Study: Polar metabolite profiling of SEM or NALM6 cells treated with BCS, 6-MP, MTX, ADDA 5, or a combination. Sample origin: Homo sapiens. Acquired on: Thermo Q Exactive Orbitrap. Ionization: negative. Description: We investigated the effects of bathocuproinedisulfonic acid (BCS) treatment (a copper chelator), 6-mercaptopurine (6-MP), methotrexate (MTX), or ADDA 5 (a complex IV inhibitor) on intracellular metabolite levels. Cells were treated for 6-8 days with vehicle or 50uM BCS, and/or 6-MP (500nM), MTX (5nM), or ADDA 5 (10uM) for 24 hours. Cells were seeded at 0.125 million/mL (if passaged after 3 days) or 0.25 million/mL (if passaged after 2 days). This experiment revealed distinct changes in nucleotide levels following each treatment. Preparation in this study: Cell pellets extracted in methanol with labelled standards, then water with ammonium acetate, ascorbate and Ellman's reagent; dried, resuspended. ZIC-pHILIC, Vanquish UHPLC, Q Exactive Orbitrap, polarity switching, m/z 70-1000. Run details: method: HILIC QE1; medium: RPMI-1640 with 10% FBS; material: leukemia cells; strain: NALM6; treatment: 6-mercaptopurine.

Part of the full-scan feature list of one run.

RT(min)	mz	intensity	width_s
6.23	152.035	1.4e6	24
6.23	100.041	1.2e6	38
6.23	161.046	1.0e6	18
6.23	253.003	1.0e6	5
6.23	189.041	1.0e6	19
6.23	217.036	9.5e5	16
6.23	168.013	9.3e5	26
6.23	150.067	8.4e5	21
6.23	219.051	7.5e5	14
6.23	169.014	7.4e5	21
6.23	144.030	6.1e5	19
6.23	179.046	5.8e5	22
6.23	74.025	5.2e5	26
6.23	104.035	4.8e5	14
6.23	157.014	4.6e5	14
6.23	216.015	4.5e5	16
6.23	118.051	4.3e5	19
6.23	209.057	4.2e5	14
6.23	137.024	3.9e5	32
6.25	520.960	4.5e5	6
6.25	319.048	3.7e5	6
6.26	304.036	6.3e6	5
6.26	396.961	6.1e6	5
6.26	298.003	6.1e6	5
6.26	335.017	5.6e6	5
6.26	293.052	5.2e6	5
6.26	390.038	4.8e6	5
6.26	275.998	4.8e6	6
6.26	407.065	4.6e6	5
6.26	323.063	4.5e6	5
6.26	228.997	4.1e6	6
6.26	322.003	3.6e6	6
6.26	272.089	3.6e6	5
6.26	278.013	3.4e6	5
6.26	485.080	3.3e6	5
6.26	289.030	2.7e6	5
6.26	106.996	2.5e6	29
6.26	230.067	2.5e6	5
6.26	275.041	2.5e6	5
6.26	382.064	2.4e6	3
6.26	242.029	2.3e6	5
6.26	428.078	2.2e6	5
6.26	131.018	2.2e6	6
6.26	431.095	2.1e6	5
6.26	259.046	2.0e6	5
6.26	364.053	1.9e6	3
6.26	319.988	1.9e6	5
6.26	461.076	1.8e6	4
6.26	492.069	1.8e6	5
6.26	406.045	1.6e6	4
6.26	292.068	1.6e6	5
6.26	307.989	1.6e6	5
6.26	243.051	1.5e6	5
6.26	409.044	1.5e6	4
6.26	303.036	1.4e6	5
6.26	215.020	1.4e6	8
6.26	320.044	1.4e6	3
6.26	302.052	1.4e6	6
6.26	255.233	1.4e6	5
6.26	245.972	1.4e6	3
6.26	375.075	1.3e6	4
6.26	229.987	1.3e6	6
6.26	350.976	1.3e6	6
6.26	406.068	1.3e6	6
6.26	277.057	1.3e6	5
6.26	275.980	1.3e6	6
6.26	262.057	1.2e6	5
6.26	361.023	1.1e6	6
6.26	308.982	1.1e6	5
6.26	426.938	1.0e6	5
6.26	246.062	9.9e5	6
6.26	151.996	9.6e5	6
6.26	397.042	9.6e5	3
6.26	351.012	9.2e5	6
6.26	321.047	9.1e5	5
6.26	519.968	8.5e5	5
6.26	214.036	8.4e5	10
6.26	419.084	8.4e5	5
6.26	234.062	8.3e5	3
6.26	316.068	8.3e5	5
6.26	307.068	8.2e5	6
6.26	357.095	8.0e5	4
6.26	273.062	8.0e5	5
6.26	245.078	8.0e5	5
6.26	229.977	7.7e5	5
6.26	291.084	7.7e5	5
6.26	563.107	7.6e5	5
6.26	489.008	7.6e5	5
6.26	307.970	7.5e5	6
6.26	317.052	7.3e5	6
6.26	158.046	7.3e5	19
6.26	227.068	7.2e5	6
6.26	319.079	7.0e5	5
6.26	231.013	6.9e5	5
6.26	360.073	6.9e5	5
6.26	229.036	6.8e5	5
6.26	276.073	6.7e5	6
6.26	127.040	6.6e5	32
6.26	131.035	6.4e5	35
6.26	404.045	6.4e5	4
6.26	170.046	6.2e5	27
6.26	380.987	6.1e5	6
6.26	405.048	6.0e5	4
6.26	373.023	6.0e5	6
6.26	322.981	5.7e5	3
6.26	474.088	5.5e5	4
6.26	314.052	5.4e5	5
6.26	449.075	5.1e5	4
6.26	383.969	5.1e5	5
6.26	257.031	4.9e5	5
6.26	286.057	4.9e5	5
6.26	369.058	4.9e5	4
6.26	460.079	4.9e5	4
6.26	232.974	4.8e5	3
6.26	318.046	4.7e5	10
6.26	294.084	4.6e5	5
6.26	487.096	4.5e5	7
6.26	242.177	4.5e5	6
6.26	235.046	4.5e5	10
6.26	688.002	4.3e5	6
6.26	514.031	4.3e5	5
6.26	264.073	4.0e5	6
6.26	587.996	3.7e5	4
6.26	260.054	3.7e5	5
6.26	441.090	3.7e5	6
6.26	291.073	3.7e5	5
6.33	304.036	3.4e6	10
6.33	375.075	8.0e5	10
6.34	130.022	1.4e6	5
6.39	277.038	5.3e5	5
6.39	245.972	1.3e6	5
6.39	263.023	4.2e5	15
6.42	320.044	1.1e6	10
6.42	308.982	8.2e5	18
6.42	276.988	8.0e5	18
6.42	233.048	5.2e5	5
6.45	212.075	5.5e5	38
6.45	415.008	4.0e5	9
6.45	247.094	3.9e5	6
6.45	164.035	3.7e5	8
6.47	128.035	5.9e6	11
6.47	327.048	5.0e6	6
6.47	320.063	4.9e6	6
6.47	138.020	4.6e6	22
6.47	403.061	3.8e6	6
6.47	250.065	3.6e6	10
6.47	233.031	3.4e6	6
6.47	293.052	3.2e6	6
6.47	153.067	2.9e6	8
6.47	270.008	2.9e6	9
6.47	390.050	2.7e6	10
6.47	382.064	2.6e6	6
6.47	257.031	2.5e6	6
6.47	409.044	2.4e6	7
6.47	381.080	2.3e6	5
6.47	86.025	2.2e6	6
6.47	138.002	2.1e6	37
6.47	167.005	2.0e6	14
6.47	259.978	1.8e6	6
6.47	209.031	1.8e6	6
6.47	123.056	1.7e6	11
6.47	255.063	1.6e6	6
6.47	586.993	1.6e6	14
6.47	249.044	1.6e6	8
6.47	406.044	1.5e6	10
6.47	151.997	1.5e6	6
6.47	80.965	1.4e6	6
6.47	350.976	1.4e6	11
6.47	121.041	1.3e6	10
6.47	189.052	1.3e6	22
6.47	262.057	1.2e6	9
6.47	122.025	1.1e6	45
6.47	229.987	1.1e6	6
6.47	98.025	1.1e6	37
6.47	346.079	1.1e6	6
6.47	229.977	1.0e6	5
6.47	549.988	9.6e5	6
6.47	323.043	9.3e5	13
6.47	245.031	8.8e5	6
6.47	304.049	8.6e5	10
6.47	222.062	8.5e5	4
6.47	183.041	8.3e5	10
6.47	319.079	8.1e5	8
6.47	283.265	8.0e5	6
6.47	455.041	7.9e5	7
6.47	123.015	7.6e5	30
6.47	389.054	7.4e5	10
6.47	229.036	7.3e5	6
6.47	148.033	7.1e5	6
6.47	492.082	6.9e5	6
6.47	183.013	6.8e5	24
6.47	494.069	6.7e5	10
6.47	129.031	6.5e5	40
6.47	122.991	6.4e5	29
6.47	350.073	6.4e5	6
6.47	102.020	6.2e5	5
6.47	291.009	6.0e5	7
6.47	248.078	5.8e5	6
6.47	790.938	5.7e5	8
6.47	243.063	5.6e5	5
6.47	511.076	5.5e5	11
6.47	198.004	5.5e5	13
6.47	182.046	5.3e5	30
6.47	187.073	5.1e5	10
6.47	401.057	4.9e5	6
6.47	114.020	4.9e5	14
6.47	294.994	4.5e5	9
6.47	200.057	4.4e5	8
6.47	291.975	4.4e5	12
6.47	193.008	4.3e5	21
6.47	449.075	4.3e5	14
6.47	177.031	4.2e5	38
6.47	157.123	4.1e5	21
6.47	273.977	3.9e5	6
6.47	332.063	3.8e5	9
6.47	425.058	3.7e5	4
6.47	155.035	3.7e5	13
6.47	398.058	3.6e5	5
6.49	408.060	4.0e5	12
6.55	403.556	5.0e5	6
6.58	131.018	2.0e6	8
6.58	245.972	1.4e6	4
6.58	307.989	1.2e6	6
6.58	229.959	1.1e6	4
6.58	151.996	1.1e6	6
6.58	287.052	5.8e5	6
6.58	161.046	5.5e5	6
6.58	111.020	4.5e5	29
6.58	334.059	4.3e5	10
6.58	160.992	4.1e5	11
6.60	402.992	5.0e5	8
6.60	377.073	3.8e5	12
6.61	170.994	5.8e5	18
6.69	128.035	5.6e6	24
6.69	153.031	1.9e6	22
6.69	82.030	8.9e5	29
6.69	234.062	7.1e5	5
6.69	123.009	7.1e5	14
6.69	134.047	4.9e5	14
6.69	155.018	4.8e5	21
6.69	89.007	4.5e5	11
6.69	393.080	4.2e5	11
6.69	121.030	3.8e5	37
6.71	308.067	6.3e6	3
6.71	336.063	6.2e6	3
6.71	339.074	6.1e6	3
6.71	245.044	5.6e6	4
6.71	363.038	5.1e6	4
6.71	396.961	5.0e6	4
6.71	320.998	4.9e6	4
6.71	109.041	3.0e6	13
6.71	263.058	2.9e6	3
6.71	127.004	2.6e6	26
6.71	211.002	2.6e6	6
6.71	291.084	2.6e6	4
6.71	231.051	2.5e6	5
6.71	365.054	2.5e6	5
6.71	316.991	2.3e6	6
6.71	195.051	2.0e6	8
6.71	381.049	1.7e6	4
6.71	80.965	1.5e6	13
6.71	135.024	1.4e6	5
6.71	353.054	1.4e6	3
6.71	365.084	1.4e6	3
6.71	338.078	1.4e6	4
6.71	437.075	1.4e6	4
6.71	465.070	1.4e6	4
6.71	229.959	1.4e6	4
6.71	229.987	1.4e6	4
6.71	246.062	1.3e6	5
6.71	255.233	1.3e6	6
6.71	362.042	1.3e6	4
6.71	291.054	1.2e6	3
6.71	341.019	1.2e6	5
6.71	355.052	1.1e6	4
6.71	369.014	1.1e6	4
6.71	245.972	1.1e6	3
6.71	428.095	1.1e6	3
6.71	330.047	1.1e6	4
6.71	277.038	1.0e6	4
6.71	321.045	1.0e6	4
6.71	345.075	1.0e6	5
6.71	349.014	1.0e6	4
6.71	157.062	9.5e5	11
6.71	365.994	9.1e5	3
6.71	348.055	9.0e5	3
6.71	376.050	8.9e5	4
6.71	283.265	8.5e5	5
6.71	318.083	8.4e5	5
6.71	277.057	8.2e5	5
6.71	174.041	7.7e5	10
6.71	219.051	7.5e5	13
6.71	367.069	7.5e5	4
6.71	373.071	7.4e5	5
6.71	380.065	7.3e5	4
6.71	305.033	7.2e5	3
6.71	299.046	7.0e5	5
6.71	276.988	6.9e5	4
6.71	293.069	6.8e5	4
6.71	294.084	6.7e5	5
6.71	249.043	6.7e5	4
6.71	432.081	6.7e5	4
6.71	293.176	6.6e5	4
6.71	325.998	6.3e5	3
6.71	351.055	6.1e5	3
6.71	664.119	6.1e5	4
6.71	329.073	5.7e5	3
6.71	88.040	5.5e5	13
6.71	364.059	5.5e5	4
6.71	467.086	5.4e5	7
6.71	185.969	5.4e5	5
6.71	242.177	5.2e5	4
6.71	189.021	5.2e5	5
6.71	163.077	5.1e5	6
6.71	81.046	5.0e5	21
6.71	328.014	4.9e5	3
6.71	276.073	4.9e5	3
6.71	387.067	4.9e5	3
6.71	362.055	4.8e5	4
6.71	142.015	4.8e5	11
6.71	291.073	4.8e5	3
6.71	275.980	4.6e5	4
6.71	303.975	4.4e5	6
6.71	305.024	4.3e5	5
6.71	352.058	4.3e5	3
6.71	413.084	4.3e5	5
6.71	353.009	4.2e5	3
6.71	375.086	4.2e5	7
6.71	333.028	4.2e5	5
6.71	356.111	4.2e5	6
6.71	405.068	4.2e5	6
6.71	383.065	4.0e5	11
6.71	264.073	3.9e5	5
6.71	156.030	3.8e5	11
6.71	262.019	3.8e5	3
6.71	232.047	3.8e5	3
6.71	263.077	3.8e5	5
6.71	125.036	3.8e5	27
6.71	316.068	3.7e5	4
6.79	327.057	5.9e6	3
6.79	135.035	2.0e6	13
6.79	355.052	1.8e6	3
6.79	135.034	1.5e6	8
6.79	329.073	1.3e6	4
6.79	135.037	8.1e5	8
6.79	350.976	7.9e5	3
6.79	161.009	7.6e5	21
6.79	83.014	7.0e5	21
6.79	116.983	5.0e5	6
6.79	229.977	4.6e5	9
6.82	395.969	4.2e6	8
6.82	245.044	1.4e6	7
6.84	320.998	2.1e6	8
6.84	321.045	1.5e6	8
6.84	487.041	7.6e5	5
6.84	459.046	4.5e5	6
6.85	73.017	2.3e6	5
6.85	174.017	1.2e6	6
6.87	327.057	2.6e6	4
6.95	263.058	6.3e6	4
6.95	341.019	5.8e6	4
6.95	336.063	4.8e6	4
6.95	363.038	4.7e6	4
6.95	308.067	4.7e6	4
6.95	349.039	4.5e6	4
6.95	321.044	4.2e6	3
6.95	313.024	4.2e6	4
6.95	327.057	4.0e6	4
6.95	123.999	3.9e6	5
6.95	369.013	3.8e6	4
6.95	323.008	3.3e6	4
6.95	291.053	3.2e6	4
6.95	202.036	3.2e6	6
6.95	142.999	3.0e6	10
6.95	431.077	2.9e6	3
6.95	291.084	2.8e6	4
6.95	364.991	2.5e6	4
6.95	357.058	2.3e6	4
6.95	320.063	2.2e6	4
6.95	348.057	2.0e6	4
6.95	295.013	2.0e6	4
6.95	339.074	1.9e6	4
6.95	261.062	1.9e6	4
6.95	229.959	1.9e6	4
6.95	245.972	1.9e6	2
6.95	487.041	1.7e6	4
6.95	382.965	1.6e6	4
6.95	277.057	1.5e6	4
6.95	231.051	1.5e6	4
6.95	277.038	1.5e6	4
6.95	230.067	1.5e6	4
6.95	418.996	1.5e6	4
6.95	255.233	1.4e6	3
6.95	355.052	1.4e6	4
6.95	381.049	1.4e6	4
6.95	302.052	1.3e6	4
6.95	247.046	1.3e6	4
6.95	152.989	1.3e6	8
6.95	362.042	1.3e6	4
6.95	366.971	1.3e6	3
